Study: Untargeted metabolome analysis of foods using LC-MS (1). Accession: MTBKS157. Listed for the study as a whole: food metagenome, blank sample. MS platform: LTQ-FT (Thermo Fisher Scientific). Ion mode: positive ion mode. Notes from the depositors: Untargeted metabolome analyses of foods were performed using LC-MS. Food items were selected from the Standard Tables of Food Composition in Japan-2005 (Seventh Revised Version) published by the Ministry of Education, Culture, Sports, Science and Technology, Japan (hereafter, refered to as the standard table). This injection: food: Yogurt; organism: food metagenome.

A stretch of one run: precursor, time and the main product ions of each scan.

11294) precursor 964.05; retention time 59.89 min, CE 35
mass/charge	relative abundance
934.831	124
934.209	999
927.574	53
919.777	122
914.007	97
906.649	166
900.693	280
886.516	101
862.899	125
860.518	53
796.556	56
731.949	126
730.764	65
685.307	87
625.417	164

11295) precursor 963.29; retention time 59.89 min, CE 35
mass/charge	relative abundance
949.506	84
938.972	516
936.624	71
935.844	187
934.565	88
933.899	999
919.347	573
913.687	708
905.759	139
901.181	82
899.151	94
894.670	215
862.670	833
843.221	83
823.615	82
802.645	103
763.179	132
743.845	294
742.621	49
678.541	119
654.390	163
634.153	77
625.580	87
441.437	124
311.063	45

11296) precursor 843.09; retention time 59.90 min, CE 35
mass/charge	relative abundance
814.559	381
755.651	964
736.996	999
690.294	279
555.285	713
307.220	548

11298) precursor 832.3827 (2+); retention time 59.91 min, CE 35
mass/charge	relative abundance
1446.032	999
1444.721	264
1267.338	332
1067.051	181
1003.070	791
845.295	574
814.266	271
805.014	740
796.322	344
734.375	282
716.223	491
713.174	949
710.758	928
639.927	698
569.901	242
444.791	242
354.998	932
249.075	708

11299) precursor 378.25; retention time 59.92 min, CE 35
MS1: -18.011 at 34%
mass/charge	relative abundance
361.184	404
360.215	999
355.928	174
346.225	79
343.030	495
329.276	229
315.288	599
307.049	173
290.348	160
281.095	104
257.009	105
247.197	249
191.248	207
165.161	144
156.804	109
154.915	98
153.069	155
139.085	160
133.043	181
130.930	163
113.006	85

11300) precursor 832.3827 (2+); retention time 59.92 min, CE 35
mass/charge	relative abundance
1663.226	701
1623.769	294
1524.769	577
1465.392	417
818.907	999
788.576	747
778.672	540
616.206	318
266.252	504

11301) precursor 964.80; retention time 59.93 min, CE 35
mass/charge	relative abundance
942.598	222
937.875	438
935.869	312
934.996	903
923.535	167
920.869	396
906.707	543
901.454	305
899.723	499
898.934	112
880.673	89
868.618	260
863.045	999
831.443	253
797.750	936
796.537	365
765.607	411
759.106	339
744.234	96
734.538	174
711.805	161
654.748	359
577.634	387
524.591	154
489.912	152
440.466	133
432.920	376
377.843	222

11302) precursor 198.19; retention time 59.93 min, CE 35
mass/charge	relative abundance
179.977	206
163.062	648
162.071	58
156.842	160
144.090	86
137.901	47
134.966	111
127.925	430
125.117	231
121.049	417
113.987	398
111.087	481
109.000	63
106.977	739
104.852	128
100.051	393
96.856	999
93.032	525
90.960	62
85.975	235
82.947	713
81.924	78
79.091	88
73.928	61
72.044	244
71.067	52
67.056	64

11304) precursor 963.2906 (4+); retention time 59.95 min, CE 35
mass/charge	relative abundance
1993.707	338
1991.272	109
1986.422	84
1985.705	999
1981.173	472
1979.737	136
1977.281	492
1969.991	88
1963.564	62
1957.937	95
1956.008	678
1951.404	195
1950.535	67
1920.298	123
1918.090	245
1914.852	733
1908.552	56
1894.776	114
1853.504	83
1207.422	490
1151.939	61
1137.457	130
1036.906	149
984.665	70
933.850	223
919.535	317
900.166	88
797.462	64

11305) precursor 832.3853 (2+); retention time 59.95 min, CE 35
mass/charge	relative abundance
1593.883	115
939.591	112
911.871	909
821.804	219
814.026	229
791.797	999
791.112	131
773.167	186
695.852	361
653.731	513
491.544	197
306.135	242
280.687	93

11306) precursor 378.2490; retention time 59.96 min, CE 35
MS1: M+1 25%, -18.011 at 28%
mass/charge	relative abundance
368.909	166
361.278	999
360.295	740
347.270	187
344.320	61
343.259	139
329.109	257
324.238	61
316.784	152
295.120	139
288.826	96
272.324	68
269.062	105
248.019	158
231.165	64
222.988	68
195.032	66
193.087	89
191.113	74
169.161	213
165.197	122
161.038	83
145.077	175
143.001	69
126.997	65
123.047	101
121.063	189
110.853	165

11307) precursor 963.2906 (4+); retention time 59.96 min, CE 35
mass/charge	relative abundance
1997.137	91
1993.892	205
1990.889	170
1989.892	64
1989.176	999
1987.186	53
1984.992	113
1982.052	187
1971.044	513
1956.616	70
1947.874	309
1924.191	74
1916.328	232
1828.585	54
1350.135	97
1293.804	53
1207.788	285
1207.142	159
1148.117	46
1137.131	177
1037.123	130
944.080	44
934.088	257
917.854	70
900.612	101
898.565	64
877.808	64
768.733	48

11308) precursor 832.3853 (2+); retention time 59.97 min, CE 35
mass/charge	relative abundance
1078.719	999
1022.168	335
974.893	533
793.273	106
694.263	94
442.261	74
438.064	97
392.987	102
342.640	51
341.264	160
335.753	134

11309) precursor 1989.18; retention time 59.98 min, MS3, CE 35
mass/charge	relative abundance
1986.910	105
1981.727	999
1975.830	56
1970.018	112
1967.090	236
1954.235	64
1952.161	167
1950.417	734
1942.640	109
1916.878	67
1898.127	59
1893.691	92
1885.712	54
1873.895	130

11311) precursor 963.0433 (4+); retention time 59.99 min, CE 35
mass/charge	relative abundance
1994.965	123
1993.720	68
1989.916	224
1988.463	999
1985.898	818
1978.982	47
1976.111	44
1972.144	55
1956.160	52
1955.176	110
1954.296	145
1949.605	349
1933.020	54
1929.431	103
1893.670	50
1890.992	45
1856.116	63
1775.427	77
1207.243	88
1137.245	52
906.042	58

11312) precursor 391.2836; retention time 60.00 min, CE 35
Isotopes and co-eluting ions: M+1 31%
mass/charge	relative abundance
374.919	284
374.189	810
357.105	184
328.799	121
324.995	356
280.037	999
279.036	282
267.078	121
261.705	493
260.769	445
259.804	167
236.987	265
234.995	221
214.827	199
205.127	106
183.109	335
170.933	73
167.876	459
166.953	795
156.845	108
154.970	101
150.982	82
149.840	715
148.881	425
145.093	107
139.066	154
129.052	117
124.971	385

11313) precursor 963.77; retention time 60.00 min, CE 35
mass/charge	relative abundance
934.209	999
928.555	58
926.947	105
919.820	267
905.866	220
900.944	337
899.833	128
898.626	137
894.443	92
879.815	45
742.572	57
721.705	49
713.361	41
599.762	47
567.303	88

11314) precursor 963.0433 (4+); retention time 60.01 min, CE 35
mass/charge	relative abundance
1999.432	130
1998.273	355
1997.384	850
1995.636	341
1993.150	284
1991.914	327
1983.310	193
1975.992	809
1965.880	558
1964.800	303
1963.387	184
1959.948	999
1959.137	345
1958.362	294
1949.698	113
1946.126	90
1940.815	94
1935.233	97
1934.198	216
1932.794	248
1918.448	102
1851.291	97
1207.098	485
1137.325	430
1080.094	90
941.039	190
933.944	341
867.635	148

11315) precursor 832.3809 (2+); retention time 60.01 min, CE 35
mass/charge	relative abundance
1640.193	71
1617.992	562
1594.089	294
1078.713	469
1050.448	86
824.045	71
815.361	64
814.248	647
800.668	999
796.223	320
757.927	81
652.494	335
649.635	49
643.261	126
341.633	162

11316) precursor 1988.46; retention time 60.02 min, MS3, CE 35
mass/charge	relative abundance
1988.484	257
1983.299	213
1981.823	282
1981.152	999
1977.555	367
1976.035	128
1972.077	67
1970.120	83
1967.018	83
1965.511	115
1963.360	363
1959.084	74
1956.856	257
1955.681	97
1953.754	211
1926.818	152
1923.691	98
1919.130	275
1916.496	54
1912.862	404
1907.453	175
1906.192	52
1899.365	156
1889.499	325
1886.005	95
1874.147	234
1857.629	76
1845.451	85

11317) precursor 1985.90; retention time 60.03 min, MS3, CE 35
mass/charge	relative abundance
1985.900	339
1983.777	95
1982.602	999
1981.368	190
1980.096	298
1977.119	71
1976.341	71
1975.201	58
1971.570	260
1967.449	104
1966.730	60
1962.984	337
1958.813	205
1954.876	66
1952.954	206
1944.768	177
1942.216	751
1935.630	98
1929.305	92
1926.814	344
1914.906	95
1913.582	75
1912.424	143
1911.711	392
1910.823	215
1879.313	342
1867.776	67
1853.620	159

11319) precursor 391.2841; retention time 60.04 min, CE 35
mass/charge	relative abundance
375.284	206
374.328	999
372.030	128
360.912	224
357.281	212
348.324	151
347.269	129
343.317	442
342.699	233
341.369	91
331.987	95
329.353	143
325.115	122
279.979	609
279.034	641
262.138	86
261.106	651
260.104	91
201.124	76
197.005	280
193.225	79
167.909	132
166.893	236
150.091	448
148.962	949
145.032	129
138.938	204
136.934	265

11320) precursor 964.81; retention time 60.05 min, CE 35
mass/charge	relative abundance
936.210	308
934.837	883
926.399	160
919.904	403
911.457	201
901.442	999
898.528	466
892.322	949
856.356	287
821.450	210
801.217	118
738.977	130
732.441	115
708.625	86
491.551	313
324.039	86

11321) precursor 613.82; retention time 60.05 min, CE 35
mass/charge	relative abundance
599.893	816
597.979	334
596.531	999
595.199	273
589.853	507
584.167	73
577.503	134
570.683	57
560.958	76
558.761	108
555.453	142
554.594	76
539.631	259
532.736	269
526.419	139
525.442	200
522.912	151
515.418	937
462.175	57
445.141	117
414.292	340
365.297	110
354.845	265
325.361	191
236.936	200
223.275	89

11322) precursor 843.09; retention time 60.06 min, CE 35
mass/charge	relative abundance
825.221	999
796.881	186
740.933	316
643.787	509
548.010	113
542.730	302
534.007	384
476.094	164
381.002	399

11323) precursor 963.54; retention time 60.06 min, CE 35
mass/charge	relative abundance
943.099	180
938.333	79
935.661	82
934.742	117
934.071	999
927.573	40
920.497	103
905.768	242
900.322	327
898.790	113
894.558	107
864.688	63
853.213	444
822.283	120
797.315	133
771.949	50
624.589	56
548.003	170
512.607	49

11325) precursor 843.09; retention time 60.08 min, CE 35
mass/charge	relative abundance
833.416	999
821.939	812
758.985	631
574.682	748
368.235	202

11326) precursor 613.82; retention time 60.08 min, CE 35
mass/charge	relative abundance
596.570	161
595.174	905
578.486	451
577.218	163
569.161	161
567.134	259
559.461	211
555.508	424
553.181	424
537.585	137
518.408	142
507.014	123
499.933	247
482.389	94
469.949	355
468.486	999
412.680	415
377.147	519
371.186	269
338.927	219
206.983	171

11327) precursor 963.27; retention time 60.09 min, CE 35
mass/charge	relative abundance
944.220	74
928.278	186
920.180	89
905.511	754
900.212	572
890.928	770
865.197	999
835.905	440
781.249	122
741.783	272
730.799	149
476.817	522
346.778	271

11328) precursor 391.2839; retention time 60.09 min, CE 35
mass/charge	relative abundance
374.243	999
357.267	321
343.805	302
343.003	501
331.268	164
329.034	414
320.216	312
315.190	116
304.032	129
293.193	181
287.174	99
283.909	124
279.793	748
279.170	454
261.922	225
261.036	647
249.171	94
241.178	126
239.153	142
229.153	232
224.069	96
195.205	70
189.151	77
151.148	187
150.045	180
148.993	366
127.022	183
122.959	135

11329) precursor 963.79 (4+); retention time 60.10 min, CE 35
mass/charge	relative abundance
1996.510	182
1993.519	153
1991.731	999
1983.826	416
1982.816	169
1976.601	656
1967.468	161
1958.225	280
1955.090	151
1954.016	149
1951.536	352
1920.870	751
1915.313	904
1909.160	203
1868.683	186
1822.136	336
1813.609	157
1293.553	151
1207.550	539
1195.313	151
1137.758	507
1136.990	294
1036.711	306
984.844	146
934.162	435
926.955	184
919.616	169
900.602	350

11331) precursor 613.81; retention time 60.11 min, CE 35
mass/charge	relative abundance
595.117	835
578.975	495
556.484	864
555.548	999
525.829	753
492.336	583
368.258	258
366.896	630
297.980	982

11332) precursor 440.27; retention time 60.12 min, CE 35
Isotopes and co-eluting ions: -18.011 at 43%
mass/charge	relative abundance
422.863	284
422.178	999
413.064	117
397.148	57
391.344	209
387.061	394
380.409	85
379.221	136
376.201	108
368.746	75
366.933	101
366.315	68
365.409	51
363.037	77
353.350	95
347.244	68
339.326	117
335.938	134
335.076	169
280.940	135
280.153	54
271.310	58
251.130	69
235.237	66
231.224	85
206.870	119
197.071	41
155.187	42

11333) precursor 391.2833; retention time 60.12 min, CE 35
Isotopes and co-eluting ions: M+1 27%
mass/charge	relative abundance
380.062	780
374.340	318
360.963	293
346.903	94
332.122	180
318.307	224
280.151	579
279.124	102
260.780	526
245.184	93
239.275	124
167.190	121
150.095	267
148.887	999

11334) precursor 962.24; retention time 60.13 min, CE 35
mass/charge	relative abundance
944.200	303
943.427	121
936.865	212
926.037	412
922.836	927
919.230	267
918.465	532
843.684	330
821.240	934
771.424	234
760.548	999
727.701	119
700.655	267
601.788	262
377.464	127

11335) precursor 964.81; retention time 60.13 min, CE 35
mass/charge	relative abundance
947.704	123
945.935	139
941.317	116
934.968	717
927.538	372
920.152	641
911.017	526
902.435	410
901.709	140
901.096	999
899.708	85
844.452	97
824.017	490
768.586	72
746.035	162
743.739	75
732.269	440
727.945	150
713.208	120
712.341	336
673.418	85
633.175	73
576.958	78
562.052	70
548.419	132
442.656	71
409.892	79
314.923	93

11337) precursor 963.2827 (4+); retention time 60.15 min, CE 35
mass/charge	relative abundance
1999.557	649
1993.714	146
1992.685	410
1989.521	148
1987.062	887
1982.673	167
1972.148	999
1962.090	150
1958.837	257
1956.653	96
1952.433	246
1934.540	417
1930.588	128
1920.036	216
1911.832	151
1906.349	218
1885.719	115
1823.001	411
1350.012	146
1293.580	102
1207.496	534
1151.879	144
1137.530	500
1037.054	192
934.175	738
919.654	275
906.076	112
900.526	242

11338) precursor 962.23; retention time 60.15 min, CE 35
mass/charge	relative abundance
901.617	159
824.211	999
791.706	514
788.550	392
610.507	89
516.454	123
286.785	284

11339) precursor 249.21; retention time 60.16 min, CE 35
mass/charge	relative abundance
231.117	95
172.951	999
114.893	347
100.991	48

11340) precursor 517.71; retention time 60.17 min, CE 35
mass/charge	relative abundance
508.914	999
499.995	422
489.186	108
487.298	206
478.960	283
443.177	288
431.289	350
413.209	523
398.164	141
385.390	276
274.321	697
173.122	199

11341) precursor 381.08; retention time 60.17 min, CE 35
mass/charge	relative abundance
363.271	260
321.241	999
319.151	223
307.118	118
295.233	462
251.945	579
225.047	144
222.824	235
216.049	496

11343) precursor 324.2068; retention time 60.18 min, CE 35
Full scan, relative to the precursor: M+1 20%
mass/charge	relative abundance
268.136	999

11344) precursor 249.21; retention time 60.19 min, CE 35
mass/charge	relative abundance
231.052	103
203.104	53
193.206	41
191.062	53
174.838	96
172.929	999
116.880	109
114.881	249
101.069	47

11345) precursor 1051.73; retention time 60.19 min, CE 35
mass/charge	relative abundance
1041.875	224
1002.474	999
899.874	51
593.651	52
295.706	63

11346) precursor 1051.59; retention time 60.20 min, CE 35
mass/charge	relative abundance
1042.384	737
1014.222	697
1013.475	596
1005.851	621
972.853	261
937.621	479
903.747	999
762.204	219
729.443	576

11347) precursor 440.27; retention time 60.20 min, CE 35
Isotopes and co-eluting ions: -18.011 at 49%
mass/charge	relative abundance
431.527	635
423.066	843
422.266	999
417.121	194
407.221	130
405.302	130
396.097	273
394.352	138
393.319	361
391.445	185
387.194	333
366.907	115
353.083	161
352.358	378
350.978	240
347.338	132
342.208	284
341.254	217
320.286	189
300.190	156
279.188	151
273.280	192
261.024	120
257.036	496
241.188	154
216.827	251
195.212	166
187.188	126

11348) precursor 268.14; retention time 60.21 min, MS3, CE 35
mass/charge	relative abundance
252.263	57
212.036	999

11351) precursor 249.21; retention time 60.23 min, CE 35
mass/charge	relative abundance
231.084	122
193.009	82
174.880	180
173.011	999
117.030	70
114.844	413
100.902	78

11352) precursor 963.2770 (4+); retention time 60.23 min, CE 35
mass/charge	relative abundance
1996.666	120
1993.244	64
1988.977	999
1987.140	71
1982.116	457
1980.019	161
1978.164	70
1970.869	155
1965.683	81
1959.327	238
1958.670	717
1957.156	82
1952.471	132
1947.932	359
1944.688	309
1939.774	69
1926.782	99
1917.255	105
1912.845	445
1907.068	521
1888.620	182
1874.612	96
1207.229	224
1036.602	79
984.636	65
900.276	168
856.607	80
832.582	67

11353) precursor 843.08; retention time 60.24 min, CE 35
mass/charge	relative abundance
831.643	999
825.309	261
824.428	193
804.467	128
794.280	252
782.684	161
749.293	114
628.782	376
619.692	431
607.381	209

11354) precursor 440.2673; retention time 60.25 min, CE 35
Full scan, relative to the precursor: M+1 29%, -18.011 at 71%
mass/charge	relative abundance
423.437	227
422.449	470
421.698	989
416.383	179
413.152	230
411.782	240
408.928	249
399.262	351
393.918	450
391.445	232
389.737	615
387.270	733
385.028	318
378.394	175
367.232	250
366.133	315
364.762	164
353.319	321
342.808	243
326.170	155
323.288	285
307.359	339
212.862	401
195.125	154
185.026	358
182.164	209
155.095	999
143.162	157
